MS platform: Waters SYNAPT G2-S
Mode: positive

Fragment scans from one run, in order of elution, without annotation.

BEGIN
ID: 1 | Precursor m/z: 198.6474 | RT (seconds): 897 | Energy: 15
# m/z  Intensity
111.0630  74
133.0870  100
194.1205  56
END

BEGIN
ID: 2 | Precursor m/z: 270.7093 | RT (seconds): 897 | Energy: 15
# m/z  Intensity
78.9830  49
91.0563  27
107.0849  33
112.0749  48
119.1044  35
121.0650  41
132.0822  50
138.0565  31
166.0878  54
206.1189  44
224.1310  30
234.1131  67
252.1215  100
263.1702  31
END

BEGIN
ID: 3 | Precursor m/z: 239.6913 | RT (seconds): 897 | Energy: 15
# m/z  Intensity
66.9691  43
88.8927  35
95.9635  35
110.0624  54
122.0490  29
126.0902  35
133.8409  29
147.9969  30
150.9810  50
170.9198  30
180.1030  36
197.9741  31
210.1520  100
219.1130  30
END

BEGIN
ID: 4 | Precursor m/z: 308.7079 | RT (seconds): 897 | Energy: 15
# m/z  Intensity
97.0629  44
125.0727  53
149.0587  44
151.1267  34
178.1228  33
184.1357  39
191.1238  51
196.1552  51
210.2469  39
221.1661  100
249.1586  91
249.1630  49
251.1359  31
290.2150  37
END

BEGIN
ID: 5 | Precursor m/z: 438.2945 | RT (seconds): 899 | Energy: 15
# m/z  Intensity
112.0769  18
122.0715  20
124.9243  21
224.1615  19
276.1519  26
292.1706  19
293.2126  20
301.9066  21
308.1998  32
309.1796  46
315.8270  19
351.2300  28
436.1060  42
438.2942  100
END

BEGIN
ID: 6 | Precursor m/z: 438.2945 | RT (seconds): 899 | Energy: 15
# m/z  Intensity
192.9774  14
195.1976  26
224.1294  47
236.1255  19
272.2681  15
309.1519  14
309.1758  19
351.2295  24
379.2254  43
380.2280  31
382.1875  16
408.7002  17
410.2424  13
438.2954  100
END

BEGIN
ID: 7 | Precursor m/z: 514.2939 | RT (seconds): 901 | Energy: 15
# m/z  Intensity
64.0882  7
204.1374  8
247.1424  7
289.1933  8
317.1835  8
318.9743  9
427.2285  9
454.2319  10
454.2397  12
455.2195  100
456.2178  12
456.2287  14
514.2889  70
514.2979  48
END

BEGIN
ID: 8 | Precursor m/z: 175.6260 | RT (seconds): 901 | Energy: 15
# m/z  Intensity
106.0360  56
107.0499  22
111.1051  100
119.0848  77
161.0854  28
END

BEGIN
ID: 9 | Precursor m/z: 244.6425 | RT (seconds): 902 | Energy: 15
# m/z  Intensity
108.0805  30
121.0630  20
140.1306  17
143.1195  19
147.0096  18
149.0602  27
164.9503  14
164.9840  14
190.9972  54
207.0324  100
216.1545  51
221.1633  15
237.1308  18
240.0066  18
END

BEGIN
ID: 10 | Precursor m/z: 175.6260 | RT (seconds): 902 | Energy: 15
# m/z  Intensity
101.5659  22
117.1378  100
131.2455  32
148.0857  26
169.0246  23
END

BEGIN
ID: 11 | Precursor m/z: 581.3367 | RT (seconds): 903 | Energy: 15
# m/z  Intensity
138.0560  8
177.0668  6
180.0998  10
247.1473  11
248.1487  13
251.1591  8
360.1900  7
454.2203  7
521.2782  13
522.2560  54
523.2580  7
523.2674  22
524.2695  17
581.3368  100
END

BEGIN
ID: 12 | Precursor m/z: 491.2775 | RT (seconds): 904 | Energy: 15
# m/z  Intensity
163.1120  9
220.1328  5
276.0904  4
276.1597  7
294.1683  21
313.1790  4
386.1985  8
414.1942  9
432.2036  100
433.1983  11
433.2081  40
434.2063  9
491.2713  20
491.2812  21
END

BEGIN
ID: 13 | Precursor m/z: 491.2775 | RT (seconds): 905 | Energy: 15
# m/z  Intensity
135.1184  9
138.0914  5
163.1116  5
191.1083  10
266.1762  5
276.1566  5
294.1689  25
386.1981  7
414.1947  13
432.2039  100
433.2055  26
434.2021  11
434.2110  7
491.2794  39
END

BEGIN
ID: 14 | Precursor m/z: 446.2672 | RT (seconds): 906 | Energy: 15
# m/z  Intensity
136.1117  4
137.0709  8
164.1075  5
165.0916  13
222.1488  44
223.1516  7
249.1552  4
249.1606  10
387.1939  50
388.1784  100
388.2000  8
389.1811  25
390.1746  6
446.2691  14
END

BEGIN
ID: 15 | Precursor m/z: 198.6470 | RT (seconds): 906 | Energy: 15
# m/z  Intensity
119.0875  42
138.9515  45
139.1240  100
166.0898  62
176.1850  27
178.1231  27
180.0459  33
END

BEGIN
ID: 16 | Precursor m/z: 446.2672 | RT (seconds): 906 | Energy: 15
# m/z  Intensity
109.0392  9
125.0702  6
137.0716  18
164.1078  9
165.0914  12
194.1175  6
222.1491  40
249.1597  14
387.1930  43
388.1782  100
388.1986  19
389.1770  12
389.1859  16
446.2681  21
END

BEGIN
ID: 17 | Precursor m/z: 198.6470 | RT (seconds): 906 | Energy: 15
# m/z  Intensity
98.9604  36
99.1062  82
130.0866  100
133.8273  84
157.9770  46
165.0664  86
167.1505  94
END

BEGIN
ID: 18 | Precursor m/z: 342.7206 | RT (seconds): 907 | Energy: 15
# m/z  Intensity
58.0602  45
91.8933  54
143.1169  50
160.1233  68
181.1326  56
182.8191  48
209.1252  48
213.9179  53
225.0947  46
246.8774  54
254.1532  53
313.1851  100
313.6871  93
314.6864  54
END

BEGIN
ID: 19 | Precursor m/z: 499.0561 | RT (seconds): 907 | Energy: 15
# m/z  Intensity
179.1145  18
221.0308  17
236.7687  43
282.1828  14
304.1547  16
323.1608  18
440.2172  62
441.2056  100
441.2197  20
442.1960  15
443.2236  24
444.2014  51
444.3456  14
449.7150  23
END

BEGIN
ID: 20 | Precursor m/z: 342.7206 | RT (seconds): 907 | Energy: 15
# m/z  Intensity
149.0604  37
153.0012  53
159.1192  96
167.0060  45
175.0738  42
195.1202  55
199.0421  71
200.0369  51
209.1281  52
242.1594  42
260.1501  41
261.1660  52
285.1531  100
313.1886  75
END

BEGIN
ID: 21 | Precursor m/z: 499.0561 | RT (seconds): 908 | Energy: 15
# m/z  Intensity
99.0683  37
219.1526  29
251.1691  54
392.7599  36
426.1935  47
440.2173  87
440.2249  33
441.2001  63
441.2129  44
441.2222  32
443.2194  59
444.1937  29
444.2119  100
444.2264  48
END

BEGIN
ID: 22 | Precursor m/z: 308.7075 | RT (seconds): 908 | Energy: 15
# m/z  Intensity
116.0529  35
121.1029  38
125.0841  36
136.1105  47
149.0563  69
175.1218  39
193.1342  54
203.2248  52
229.0296  54
249.1542  56
249.1602  98
250.1447  100
279.1693  38
303.1669  40
END

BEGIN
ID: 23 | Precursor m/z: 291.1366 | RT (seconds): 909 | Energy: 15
# m/z  Intensity
84.0838  10
105.0713  6
110.0963  6
125.1076  100
126.1107  15
147.0121  8
163.8323  10
169.1394  7
171.1196  7
177.1978  6
180.1040  6
188.0469  10
249.1673  9
291.1370  12
END

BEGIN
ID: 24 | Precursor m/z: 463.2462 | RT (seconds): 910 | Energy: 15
# m/z  Intensity
128.0712  11
178.1212  11
181.0835  10
336.0288  9
363.1985  11
368.4563  8
404.1732  100
406.1726  9
423.9269  10
435.2059  8
435.7318  20
447.0879  10
457.2168  8
463.2449  37
END

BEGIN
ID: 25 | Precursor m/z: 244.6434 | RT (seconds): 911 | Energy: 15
# m/z  Intensity
77.1032  76
135.9922  44
167.9155  64
168.0497  83
172.9469  63
174.8308  73
175.0081  66
178.1039  100
179.1108  96
199.0699  51
207.0338  81
218.9371  77
231.0975  96
239.7923  64
END

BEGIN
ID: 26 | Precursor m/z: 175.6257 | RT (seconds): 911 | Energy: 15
# m/z  Intensity
53.3440  61
66.0827  35
75.3094  27
80.8392  29
98.8819  37
109.1781  33
163.0527  100
END

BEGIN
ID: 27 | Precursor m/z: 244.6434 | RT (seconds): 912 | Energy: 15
# m/z  Intensity
97.0996  27
110.0591  38
124.0770  51
134.0975  68
148.0742  32
150.0901  66
179.0938  37
190.9999  90
193.0970  25
193.9837  44
207.0287  81
218.1087  44
218.1162  100
234.1116  42
END

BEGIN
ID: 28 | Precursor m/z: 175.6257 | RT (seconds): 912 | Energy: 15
# m/z  Intensity
74.9561  79
102.0949  61
102.1058  100
111.0441  61
150.0895  96
END

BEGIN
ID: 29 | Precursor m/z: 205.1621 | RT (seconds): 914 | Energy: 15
# m/z  Intensity
77.0395  39
90.0484  43
91.0543  39
95.0877  100
105.0698  50
112.0766  47
117.1389  49
121.0627  82
137.0572  48
141.0821  82
150.0917  47
166.0845  56
178.0932  47
188.1051  41
END

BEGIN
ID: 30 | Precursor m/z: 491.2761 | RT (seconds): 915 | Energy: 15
# m/z  Intensity
83.0148  5
163.1116  4
191.1038  4
201.0927  4
276.0926  4
276.1542  5
294.1685  17
295.1717  4
386.1982  4
414.1934  9
432.2033  100
433.2078  27
434.2095  15
491.2795  16
END

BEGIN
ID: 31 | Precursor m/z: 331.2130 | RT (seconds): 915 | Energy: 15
# m/z  Intensity
125.1060  31
125.1102  31
167.0942  30
175.1125  18
203.1270  52
206.1131  22
227.1725  17
231.1561  22
261.1290  23
262.1456  16
272.1430  20
275.1630  45
301.6737  100
324.1824  26
END

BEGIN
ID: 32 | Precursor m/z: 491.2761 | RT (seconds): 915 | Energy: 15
# m/z  Intensity
163.1135  4
168.0653  4
191.1075  5
234.0415  4
294.1691  21
295.1771  5
386.2026  7
387.2038  4
414.1955  11
415.2006  6
432.2036  100
433.2098  42
434.2128  6
491.2756  25
END

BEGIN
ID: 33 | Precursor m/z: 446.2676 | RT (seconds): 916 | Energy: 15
# m/z  Intensity
137.0711  22
164.1054  7
165.0907  10
194.1211  9
222.1493  33
223.1524  10
249.1581  18
250.1422  7
267.1706  5
387.1946  49
388.1778  100
389.1798  31
390.1790  5
446.2650  14
END

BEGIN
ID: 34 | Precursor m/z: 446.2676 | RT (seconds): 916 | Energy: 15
# m/z  Intensity
109.0398  4
137.0718  10
165.0903  10
221.1683  8
222.1495  25
223.1460  5
249.1579  6
250.1649  4
387.1929  64
388.1773  100
388.1956  15
389.1811  31
424.7410  6
446.2654  14
END

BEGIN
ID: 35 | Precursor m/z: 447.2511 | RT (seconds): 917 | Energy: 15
# m/z  Intensity
137.0708  18
152.1071  9
165.0907  16
222.1477  29
223.1508  12
250.1631  8
387.1870  14
387.1946  14
388.1698  38
388.1771  100
388.2024  9
389.1772  51
390.1780  20
447.2518  20
END

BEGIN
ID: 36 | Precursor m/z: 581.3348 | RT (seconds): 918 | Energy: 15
# m/z  Intensity
233.1316  12
236.0385  16
261.1588  21
272.8548  19
389.7151  14
424.0598  12
466.6967  14
500.3094  14
522.2612  17
522.2784  13
523.2623  13
523.2735  16
525.0146  14
581.3350  100
END

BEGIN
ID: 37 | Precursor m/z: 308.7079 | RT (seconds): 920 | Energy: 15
# m/z  Intensity
99.0826  43
119.0531  89
121.0677  52
123.1199  43
149.1004  45
166.0880  42
168.1014  100
176.1298  52
249.1515  41
249.1603  76
250.1443  70
252.1163  42
257.1610  72
277.0384  48
END

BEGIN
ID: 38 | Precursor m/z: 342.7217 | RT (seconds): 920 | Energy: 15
# m/z  Intensity
50.9645  97
63.0578  58
64.9523  59
77.8754  58
172.8670  62
180.1411  57
204.1031  66
227.0921  59
232.1193  72
276.3289  87
313.6615  96
313.6899  80
317.1776  100
337.8563  64
END

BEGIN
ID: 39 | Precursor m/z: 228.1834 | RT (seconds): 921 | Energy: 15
# m/z  Intensity
125.0601  100
135.0816  63
140.0611  33
143.1184  87
146.0870  73
149.0960  20
151.0549  20
155.1303  22
163.0764  52
164.9475  41
170.1061  41
220.0724  61
END

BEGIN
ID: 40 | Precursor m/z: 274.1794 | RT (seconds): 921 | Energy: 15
# m/z  Intensity
78.9732  31
85.0143  49
125.0830  26
148.0748  43
152.0549  26
158.2081  29
178.1206  35
194.0859  100
206.1170  56
216.0802  34
224.1264  67
245.1428  30
252.1258  31
264.1441  40
END

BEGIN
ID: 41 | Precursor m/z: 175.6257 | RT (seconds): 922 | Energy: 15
# m/z  Intensity
50.7714  82
52.2599  25
123.1600  100
142.1719  43
145.4377  38
150.0578  64
END

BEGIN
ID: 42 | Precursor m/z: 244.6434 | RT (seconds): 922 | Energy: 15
# m/z  Intensity
117.1376  46
136.0397  82
143.1178  38
148.0347  100
191.0029  56
192.0071  67
192.9987  62
225.0953  44
228.1918  46
END

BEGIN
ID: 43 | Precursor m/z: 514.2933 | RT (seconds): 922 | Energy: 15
# m/z  Intensity
113.0823  8
180.1026  14
180.1414  8
249.1588  10
261.1591  9
289.1938  12
335.1988  11
427.2225  16
454.2307  14
455.2224  71
455.2369  18
456.2126  9
456.2262  27
514.2938  100
END

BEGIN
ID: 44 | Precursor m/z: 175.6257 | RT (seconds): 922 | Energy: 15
# m/z  Intensity
93.0674  67
93.8718  100
107.5684  67
END

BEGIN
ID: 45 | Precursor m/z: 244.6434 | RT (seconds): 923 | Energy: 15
# m/z  Intensity
74.0963  42
123.9057  42
143.1174  48
147.1169  78
153.0038  22
162.9688  39
192.0027  100
219.1050  78
END

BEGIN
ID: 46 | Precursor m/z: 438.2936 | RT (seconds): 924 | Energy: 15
# m/z  Intensity
196.9578  35
224.1303  49
250.1842  34
303.9758  41
309.1812  38
318.7270  53
351.2242  78
376.4343  36
379.2145  36
379.2269  87
393.3274  32
396.8945  33
429.6924  39
438.2994  100
END

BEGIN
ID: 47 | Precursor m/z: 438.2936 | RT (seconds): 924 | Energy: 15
# m/z  Intensity
109.1374  24
192.1437  47
206.1140  34
208.1352  56
224.1284  100
239.1777  23
309.1803  70
347.3477  25
351.2226  47
352.2328  26
353.3164  24
379.2191  47
380.2200  32
393.1861  25
END

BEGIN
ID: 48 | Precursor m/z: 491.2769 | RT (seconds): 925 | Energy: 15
# m/z  Intensity
156.0644  9
163.1111  9
191.1075  6
208.1290  6
208.1353  7
266.1740  11
294.1721  24
386.1930  9
414.1931  10
432.2031  100
433.2068  30
434.2008  11
434.2164  13
491.2789  12
END

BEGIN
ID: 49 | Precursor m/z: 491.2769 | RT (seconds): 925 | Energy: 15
# m/z  Intensity
109.1005  7
120.0950  6
137.0798  5
163.1153  12
191.1073  13
266.1718  5
276.1579  9
294.1744  7
414.1908  7
432.2043  100
433.2091  30
434.2188  5
434.2445  5
491.2775  22
END

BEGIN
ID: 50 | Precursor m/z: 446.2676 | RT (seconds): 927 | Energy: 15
# m/z  Intensity
109.0407  5
137.0716  14
164.1065  6
165.0906  13
221.1647  7
222.1490  38
249.1600  7
268.7161  5
387.1938  54
388.1790  100
388.2003  8
389.1802  23
390.1808  7
446.2670  21
END

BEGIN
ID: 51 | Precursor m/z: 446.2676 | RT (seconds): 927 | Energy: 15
# m/z  Intensity
109.0405  9
137.0721  14
165.0913  21
222.1479  39
223.1497  7
249.1578  7
249.1633  7
387.1931  52
388.1782  100
388.2010  7
389.1763  18
389.1851  9
390.1872  6
446.2652  19
END

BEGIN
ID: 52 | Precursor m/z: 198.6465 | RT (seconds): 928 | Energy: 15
# m/z  Intensity
63.0724  52
113.1026  64
147.0053  100
186.1831  93
END

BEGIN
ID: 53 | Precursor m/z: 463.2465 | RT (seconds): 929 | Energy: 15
# m/z  Intensity
138.0557  13
153.0899  14
163.0771  15
189.0588  13
266.1332  11
266.1413  10
383.6780  10
404.1695  83
405.1707  24
405.2381  22
407.1759  11
428.2890  12
459.7911  12
463.2472  100
END

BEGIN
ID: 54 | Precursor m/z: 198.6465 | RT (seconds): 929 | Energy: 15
# m/z  Intensity
108.0550  44
157.9688  100
159.0813  100
166.0863  72
189.0560  77
END

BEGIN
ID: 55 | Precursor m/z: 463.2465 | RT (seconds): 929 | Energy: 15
# m/z  Intensity
69.0345  11
111.0811  12
118.0649  11
128.0752  18
173.0930  15
181.0861  16
229.1207  17
243.0344  15
297.1408  12
404.1726  100
405.1765  52
406.1787  11
409.7500  11
463.2465  12
END

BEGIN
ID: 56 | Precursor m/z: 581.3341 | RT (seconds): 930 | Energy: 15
# m/z  Intensity
205.1316  9
233.1254  11
244.1695  6
248.1549  6
257.0770  7
459.2127  6
521.2791  7
522.2639  43
523.2661  28
524.2477  8
524.2580  8
524.2753  26
525.2618  8
581.3353  100
END

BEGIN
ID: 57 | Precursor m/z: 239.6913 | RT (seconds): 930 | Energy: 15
# m/z  Intensity
55.9659  35
70.0156  100
70.0350  37
112.0725  34
116.0261  95
129.0142  59
129.0223  75
154.0677  38
164.0696  34
165.1110  44
189.8352  40
207.8768  76
213.2359  37
214.7584  35
END

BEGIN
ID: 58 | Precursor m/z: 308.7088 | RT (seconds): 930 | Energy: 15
# m/z  Intensity
105.0703  29
106.0627  43
135.0458  37
137.0720  29
141.0690  29
163.1098  33
180.1018  41
182.1165  40
222.1510  35
249.1581  100
251.1358  36
252.1230  86
279.1714  54
302.1859  35
END

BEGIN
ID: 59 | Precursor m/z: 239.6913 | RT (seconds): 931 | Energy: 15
# m/z  Intensity
77.0383  19
100.0781  22
103.0542  32
105.0667  24
111.0686  20
112.0758  100
124.0778  26
126.0554  20
137.0730  24
145.1072  19
149.0490  50
188.1274  24
221.1663  20
223.8508  36
END

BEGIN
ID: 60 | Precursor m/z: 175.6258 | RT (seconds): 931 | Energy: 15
# m/z  Intensity
60.9744  85
68.9041  81
91.0543  94
100.0528  62
100.8654  77
108.1392  65
123.0795  31
127.9186  94
132.1321  40
136.1432  31
140.9640  100
141.0036  52
143.1182  62
151.1006  58
END
